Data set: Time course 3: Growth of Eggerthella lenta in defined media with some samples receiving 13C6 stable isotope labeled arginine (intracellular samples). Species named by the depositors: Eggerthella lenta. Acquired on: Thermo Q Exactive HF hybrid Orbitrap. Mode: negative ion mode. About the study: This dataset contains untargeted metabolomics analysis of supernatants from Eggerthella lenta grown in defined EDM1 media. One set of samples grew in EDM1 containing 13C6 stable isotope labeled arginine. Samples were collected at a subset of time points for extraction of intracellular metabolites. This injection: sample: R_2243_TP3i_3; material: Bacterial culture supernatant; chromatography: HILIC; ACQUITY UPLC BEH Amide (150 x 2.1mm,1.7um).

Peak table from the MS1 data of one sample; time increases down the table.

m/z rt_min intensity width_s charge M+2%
317.8306 4.00 4.9e4 54 - -
229.9525 4.00 1.9e4 20 - -
221.8426 4.02 5.1e4 45 - -
294.1797 4.02 1.3e4 31 - -
256.8935 4.02 1.3e4 19 - -
171.9471 4.03 1.3e5 26 - -
261.8927 4.03 4.4e4 48 - -
447.1350 4.03 2.3e4 13 - -
311.1689 4.03 2.2e4 20 - -
218.0131 4.03 1.7e4 5 - -
339.2004 4.03 1.6e4 27 - -
231.9955 4.03 1.6e4 52 - -
243.9683 4.03 1.5e4 16 - -
335.8359 4.03 1.5e4 18 - -
299.9193 4.04 1.0e5 22 - -
325.1847 4.04 3.3e4 18 - -
333.8389 4.04 1.9e4 37 - -
127.8703 4.04 1.5e4 26 - -
117.0558 4.04 1.3e4 77 - -
259.8164 4.06 1.0e5 50 - -
197.8081 4.06 8.5e4 54 - -
197.9633 4.06 5.8e4 17 - -
140.0354 4.06 2.0e4 13 - -
212.1299 4.06 1.6e4 5 - -
357.8807 4.06 1.5e4 49 - -
146.9414 4.06 1.3e4 11 - -
113.0076 4.12 4.0e4 15 - -
300.9200 4.12 1.4e4 29 - -
231.9985 4.15 1.4e4 8 - -
89.0404 4.15 1.4e4 9 - -
277.1846 4.16 2.3e4 10 - -
114.9899 4.16 1.5e4 43 - -
112.9646 4.17 3.1e4 11 - -
100.9610 4.17 2.7e4 20 - -
165.0193 4.17 2.1e4 26 - -
187.8158 4.17 1.9e4 8 - -
243.7554 4.17 1.8e4 8 - -
190.9786 4.17 1.7e4 9 - -
301.7695 4.18 6.3e4 9 - -
291.2003 4.18 1.8e4 15 - -
187.0977 4.18 1.4e4 30 - -
178.8154 4.20 1.6e5 10 - -
78.9189 4.20 9.0e4 8 - -
303.7667 4.20 3.2e4 8 - -
145.0619 4.21 1.7e5 5 - -
102.0561 4.21 1.2e5 4 - -
206.7892 4.21 7.5e4 8 - -
235.8057 4.21 6.8e4 8 - -
299.7718 4.21 3.7e4 10 - -
160.0438 4.21 2.8e4 39 - -
208.0576 4.21 2.0e4 4 - -
229.8152 4.21 1.4e4 9 - -
241.8396 4.21 1.3e4 7 - -
258.8296 4.22 1.2e5 9 - -
80.9169 4.22 1.1e5 8 - -
176.8174 4.22 1.1e5 10 - -
222.7649 4.22 5.7e4 7 - -
204.7916 4.22 5.3e4 8 - -
392.1866 4.22 4.5e4 23 - -
224.7630 4.22 4.0e4 7 - -
226.9967 4.22 3.7e4 13 - -
241.7582 4.22 2.9e4 8 - -
277.7582 4.22 2.4e4 5 - -
236.0050 4.22 1.5e4 15 - -
243.8374 4.22 1.3e4 8 - -
260.8276 4.23 1.2e5 9 - -
180.8131 4.23 8.1e4 10 - -
208.7866 4.23 3.7e4 8 - -
220.7670 4.23 2.4e4 8 - -
239.7606 4.23 1.9e4 7 - -
255.0192 4.23 1.6e4 10 - -
173.0092 4.25 1.9e4 10 - -
182.8106 4.25 1.7e4 10 - -
190.9179 4.25 1.4e4 23 - -
397.1783 4.27 1.6e4 16 - -
216.8182 4.27 1.3e4 17 - -
118.0510 4.28 1.2e5 4 - -
305.0129 4.28 6.7e4 13 - -
228.9938 4.28 1.3e4 29 - -
146.9693 4.30 1.3e4 14 - -
91.0003 4.31 2.1e4 15 - -
190.9795 4.31 2.0e4 5 - -
214.9410 4.31 1.7e4 5 - -
146.9073 4.31 1.7e4 5 - -
212.1348 4.31 1.6e4 5 - -
192.9329 4.31 1.5e4 25 - -
118.0510 4.33 1.3e5 5 - -
116.0718 4.33 1.1e5 50 - -
475.1216 4.33 2.4e4 14 - -
112.9899 4.33 2.0e4 7 - -
245.9027 4.33 1.3e4 19 - -
447.1348 4.37 3.9e4 7 1 -
116.0717 4.43 9.3e4 7 - -
187.8126 4.43 1.7e4 19 - -
247.8925 4.45 2.9e4 51 - -
138.0197 4.45 1.5e4 27 - -
360.8813 4.45 1.3e4 72 - -
112.9804 4.46 1.5e4 6 - -
91.0194 4.47 5.9e4 26 - -
146.9414 4.47 2.0e4 13 - -
90.9999 4.47 2.0e4 11 - -
193.0701 4.47 1.4e4 4 - -
200.0389 4.47 1.3e4 7 - -
146.9711 4.48 2.7e4 49 - -
241.9698 4.48 1.4e4 8 - -
186.9057 4.48 1.3e4 32 - -
241.9139 4.49 1.4e4 26 - -
245.8950 4.51 1.9e5 57 - -
103.0038 4.51 8.0e4 28 - -
90.9883 4.51 6.0e4 15 - -
112.9643 4.51 3.4e4 18 - -
242.8999 4.51 3.3e4 38 - -
326.0369 4.51 3.2e4 27 - -
214.8236 4.51 3.1e4 5 - -
190.8816 4.51 2.9e4 15 - -
112.9811 4.51 1.5e4 8 - -
189.8094 4.51 1.3e4 29 - -
116.0717 4.52 1.0e5 5 - -
265.8774 4.52 7.5e4 75 - -
182.9194 4.52 3.3e4 44 - -
241.8324 4.52 1.7e4 16 - -
134.0473 4.53 1.3e5 8 - -
239.9036 4.53 1.2e5 54 - -
146.9446 4.53 1.3e4 7 - -
144.9434 4.54 1.0e5 78 - -
186.8977 4.54 8.3e4 79 - -
292.8965 4.54 8.2e4 39 - -
91.0205 4.54 4.3e4 9 - -
244.8971 4.54 3.1e4 26 - -
214.9409 4.54 2.6e4 9 - -
190.9795 4.54 2.4e4 9 - -
113.0089 4.54 2.4e4 9 - -
202.9290 4.54 2.3e4 37 - -
146.9077 4.54 1.9e4 10 - -
212.1348 4.54 1.6e4 9 - -
212.8849 4.56 1.6e5 69 - -
124.8912 4.56 2.5e4 34 - -
212.0868 4.56 1.3e4 8 - -
174.0885 4.57 1.9e4 36 - -
171.0664 4.58 1.5e5 7 1 -
130.0510 4.58 1.1e5 19 - -
129.0558 4.58 8.1e4 91 - -
170.8842 4.58 7.4e4 64 - -
103.9202 4.58 4.2e4 67 - -
316.1783 4.58 2.2e4 16 - -
226.9093 4.59 1.1e5 50 - -
127.0765 4.59 1.5e4 7 - -
193.9269 4.59 1.4e4 56 - -
149.9369 4.59 1.3e4 42 - -
354.0318 4.62 2.3e4 10 - -
184.8899 4.62 1.6e4 57 - -
315.1752 4.63 1.2e5 17 - -
122.8941 4.63 7.5e4 70 - -
228.9047 4.63 4.1e4 53 - -
180.9191 4.63 3.6e4 66 - -
298.0782 4.63 3.6e4 4 - -
267.8745 4.63 2.5e4 28 - -
294.8967 4.63 2.5e4 27 - -
188.8878 4.63 2.0e4 24 - -
149.9132 4.63 1.6e4 31 - -
60.4752 4.63 1.6e4 47 - -
240.9023 4.64 1.7e5 44 - -
195.9061 4.64 1.3e5 44 - -
235.0825 4.64 9.5e4 4 - -
213.8835 4.64 9.0e4 68 - -
159.8869 4.64 4.8e4 52 - -
190.9764 4.64 3.1e4 26 - -
190.8886 4.64 3.0e4 22 - -
146.9703 4.64 2.5e4 15 - -
187.8888 4.64 2.0e4 14 - -
340.8551 4.64 1.8e4 45 - -
893.5867 4.64 1.8e4 4 - -
190.9176 4.64 1.7e4 9 - -
178.9161 4.64 1.7e4 7 - -
207.0777 4.64 1.5e4 8 - -
189.9055 4.64 1.4e4 38 - -
213.9168 4.65 2.6e4 33 - -
199.0283 4.65 2.1e4 6 - -
140.9861 4.67 5.5e4 4 - -
161.8847 4.67 3.3e4 46 - -
112.9895 4.67 2.9e4 13 - -
166.8918 4.67 1.9e4 37 - -
150.9163 4.67 1.6e4 37 - -
185.0126 4.68 3.7e4 7 - -
150.9345 4.68 1.5e4 51 - -
188.8948 4.69 2.9e4 62 - -
184.9150 4.69 1.7e4 45 - -
219.9301 4.70 1.8e4 5 - -
100.9051 4.70 1.3e4 6 - -
163.9289 4.74 6.8e4 97 - -
355.8498 4.74 2.6e4 21 - -
206.9219 4.74 2.4e4 61 - -
212.0208 4.74 2.2e4 9 - -
241.8287 4.74 1.8e4 40 - -
324.8465 4.74 1.6e4 35 - -
146.9720 4.75 1.5e4 5 - -
130.0510 4.77 1.2e5 13 - -
263.9199 4.77 2.0e4 47 - -
148.9427 4.77 1.6e4 31 - -
190.9181 4.77 1.6e4 21 - -
211.9148 4.77 1.4e4 45 - -
140.9861 4.78 5.3e4 5 - -
243.0625 4.79 6.6e4 5 - -
279.0392 4.79 2.2e4 5 - -
357.0555 4.79 1.9e4 4 - -
306.0582 4.80 1.6e5 5 1 -
289.0681 4.80 5.5e4 6 - -
135.0313 4.81 2.3e4 7 - -
115.9208 4.83 1.3e5 41 - -
403.8318 4.83 2.4e4 66 - -
100.9535 4.83 2.2e4 41 - -
185.8959 4.83 1.5e4 36 - -
130.0510 4.84 1.3e5 11 - -
90.9875 4.84 5.8e4 7 - -
190.8796 4.84 3.3e4 11 - -
223.9122 4.84 2.6e4 33 - -
187.8138 4.84 2.5e4 11 - -
212.0173 4.84 2.4e4 26 - -
146.9057 4.84 2.3e4 11 - -
138.9876 4.84 1.7e4 14 - -
100.9462 4.84 1.5e4 77 - -
366.0146 4.84 1.4e4 3 - -
145.9418 4.85 1.2e5 69 - -
329.0855 4.85 1.1e5 5 1 -
307.8562 4.85 5.4e4 67 - -
338.8593 4.85 5.1e4 62 - -
388.8420 4.85 3.4e4 51 - -
335.8622 4.85 2.6e4 55 - -
205.9234 4.85 2.0e4 61 - -
104.9281 4.85 1.9e4 42 - -
190.9383 4.85 1.8e4 28 - -
352.8531 4.85 1.7e4 21 - -
157.8720 4.85 1.5e4 10 - -
198.8901 4.85 1.3e4 7 - -
336.8590 4.87 1.2e5 77 - -
116.0718 4.87 1.2e5 38 - -
140.9861 4.87 5.9e4 8 - -
207.9311 4.87 4.4e4 91 - -
302.0664 4.87 2.9e4 4 - -
91.0005 4.87 1.8e4 21 - -
136.8946 4.87 1.5e4 43 - -
372.8397 4.87 1.3e4 33 - -
231.8712 4.87 1.3e4 45 - -
357.8264 4.87 1.3e4 63 - -
111.0201 4.88 1.5e5 13 - -
353.8491 4.88 3.6e4 54 - -
275.9061 4.88 3.5e4 97 - -
190.9777 4.89 3.0e4 10 - -
222.9136 4.90 2.4e4 51 - -
90.9885 4.91 4.9e4 6 - -
61.9797 4.91 4.1e4 5 - -
191.9285 4.91 3.5e4 65 - -
190.8822 4.91 2.6e4 6 - -
112.9644 4.91 2.3e4 10 - -
214.9378 4.94 2.7e4 32 - -
146.9718 4.94 2.3e4 10 - -
337.8619 4.94 1.8e4 42 - -
390.8379 4.94 1.7e4 27 - -
370.8395 4.94 1.6e4 27 - -
484.7906 4.94 1.5e4 24 - -
100.9047 4.96 1.5e4 13 - -
61.9790 4.97 3.9e4 5 - -
135.0107 4.99 6.8e4 27 - -
90.9873 4.99 5.3e4 5 - -
285.9088 4.99 5.2e4 226 - -
201.9834 4.99 1.4e4 27 - -
145.0255 5.01 2.7e4 4 - -
334.8640 5.01 2.4e4 30 - -
387.2869 5.01 1.5e4 5 - -
91.0202 5.03 4.9e4 4 - -
123.9020 5.03 4.1e4 83 - -
301.1593 5.03 3.9e4 8 - -
61.9976 5.03 3.9e4 4 - -
147.9420 5.03 3.6e4 64 - -
187.9102 5.03 2.7e4 29 - -
190.9788 5.03 2.5e4 19 - -
146.9716 5.03 2.4e4 4 - -
113.0085 5.03 2.1e4 19 - -
482.7901 5.03 2.1e4 54 - -
212.1341 5.03 2.0e4 6 - -
194.0824 5.03 1.8e4 28 - -
343.8205 5.03 1.5e4 41 - -
101.9520 5.04 2.0e4 54 - -
165.0751 5.05 1.6e4 30 - -
146.9416 5.06 2.4e4 23 - -
146.9692 5.06 2.2e4 7 - -
192.9330 5.06 2.1e4 42 - -
297.8274 5.06 2.1e4 27 - -
102.9336 5.06 1.9e4 25 - -
128.0375 5.06 1.3e4 10 - -
118.0510 5.07 1.6e5 47 - -
111.0201 5.07 1.5e5 15 - -
130.0510 5.07 1.4e5 7 - -
140.9861 5.07 5.9e4 14 - -
336.0375 5.07 3.1e4 5 - -
183.8981 5.07 2.6e4 72 - -
112.9631 5.07 2.4e4 21 - -
214.8201 5.07 2.4e4 20 - -
146.9070 5.07 2.1e4 26 - -
190.9191 5.07 1.6e4 8 - -
215.0744 5.07 1.4e4 109 - -
75.0088 5.09 7.7e4 7 - -
214.8682 5.09 1.7e4 34 - -
212.0635 5.09 1.6e4 90 - -
103.0038 5.10 6.0e4 7 - -
282.9145 5.10 2.6e4 5 - -
248.9340 5.10 2.5e4 7 - -
176.9492 5.10 2.2e4 5 - -
155.8742 5.10 2.2e4 47 - -
187.8712 5.10 2.0e4 18 - -
183.9107 5.10 2.0e4 4 - -
195.8946 5.10 1.9e4 65 - -
214.8917 5.10 1.5e4 5 - -
115.9966 5.10 1.5e4 4 - -
91.0195 5.11 5.9e4 24 - -
255.8956 5.11 2.4e4 6 - -
146.9708 5.11 2.1e4 5 - -
189.9056 5.11 1.9e4 16 - -
194.1036 5.11 1.5e4 6 - -
153.9000 5.12 7.3e4 88 - -
155.8971 5.12 2.5e4 63 - -
187.8163 5.12 2.3e4 11 - -
125.8991 5.12 1.8e4 27 - -
277.8770 5.12 1.6e4 19 - -
100.9050 5.12 1.4e4 13 - -
87.0088 5.15 5.3e4 22 - -
236.1142 5.15 2.3e4 4 - -
189.8122 5.15 1.5e4 11 - -
136.8944 5.15 1.3e4 5 - -
229.8744 5.20 2.8e4 97 - -
199.8869 5.21 8.9e4 83 - -
190.9249 5.22 3.4e4 9 - -
212.0202 5.22 2.3e4 13 - -
207.0512 5.22 2.2e4 36 - -
146.9726 5.22 1.8e4 7 - -
98.9069 5.25 3.8e4 134 - -
275.8800 5.25 3.8e4 107 - -
91.0004 5.25 2.1e4 10 - -
187.8512 5.25 1.9e4 30 - -
384.8464 5.25 1.9e4 38 - -
118.0510 5.26 1.7e5 20 - -
130.0510 5.26 1.6e5 10 - -
173.1045 5.26 6.3e4 73 - -
141.0306 5.26 3.6e4 45 - -
113.0075 5.26 2.4e4 41 - -
146.9713 5.26 2.3e4 11 - -
161.0457 5.27 2.7e4 54 - -
212.1342 5.27 1.9e4 10 - -
214.9404 5.27 1.7e4 5 - -
185.9496 5.27 1.6e4 13 - -
274.1123 5.27 1.5e4 8 - -
281.9502 5.27 1.4e4 116 - -
119.0350 5.28 4.2e4 42 - -
385.8452 5.28 2.2e4 71 - -
187.8536 5.28 1.8e4 17 - -
190.8820 5.30 2.3e4 19 - -
143.0544 5.30 1.4e4 62 - -
112.0517 5.30 1.3e4 36 - -
187.8575 5.31 3.9e4 22 - -
146.9326 5.31 1.5e4 8 - -
187.8708 5.31 1.4e4 5 - -
100.9048 5.32 1.3e4 5 - -
117.0387 5.33 2.9e4 70 - -
189.9044 5.34 1.6e4 5 - -
90.9873 5.36 5.3e4 14 - -
130.0510 5.37 1.7e5 7 - -
140.9862 5.37 6.0e4 22 - -
170.9970 5.37 5.0e4 5 - -
114.0561 5.37 2.8e4 103 - -
179.9028 5.37 1.6e4 68 - -
190.9388 5.37 1.3e4 8 - -
386.8417 5.38 1.2e5 112 - -
165.0226 5.38 7.1e4 32 - -
326.8303 5.38 2.8e4 51 - -
364.8727 5.38 1.9e4 45 - -
193.0701 5.38 1.7e4 39 - -
212.1314 5.40 2.3e4 40 - -
189.8541 5.40 1.6e4 11 - -
404.8468 5.40 1.6e4 64 - -
61.9977 5.41 3.0e4 10 - -
187.8159 5.41 2.3e4 6 - -
189.8123 5.41 1.5e4 6 - -
130.0510 5.42 1.5e5 3 - -
190.9249 5.42 2.9e4 10 - -
190.9183 5.44 1.3e4 15 - -
203.1038 5.46 3.9e4 53 - -
100.9051 5.46 1.3e4 10 - -
131.0907 5.48 2.1e4 106 - -
61.9791 5.51 4.4e4 8 - -
187.8133 5.51 3.0e4 4 - -
151.0262 5.51 2.2e4 4 - -
116.9959 5.51 1.6e4 61 - -
214.8236 5.51 1.6e4 11 - -
233.1045 5.51 1.4e4 60 - -
128.0086 5.51 1.3e4 64 - -
122.0248 5.51 1.3e4 40 - -
248.0801 5.52 2.2e4 7 - -
497.1679 5.52 1.5e4 6 - -
89.0245 5.54 1.7e5 24 - -
130.0510 5.55 1.7e5 9 - -
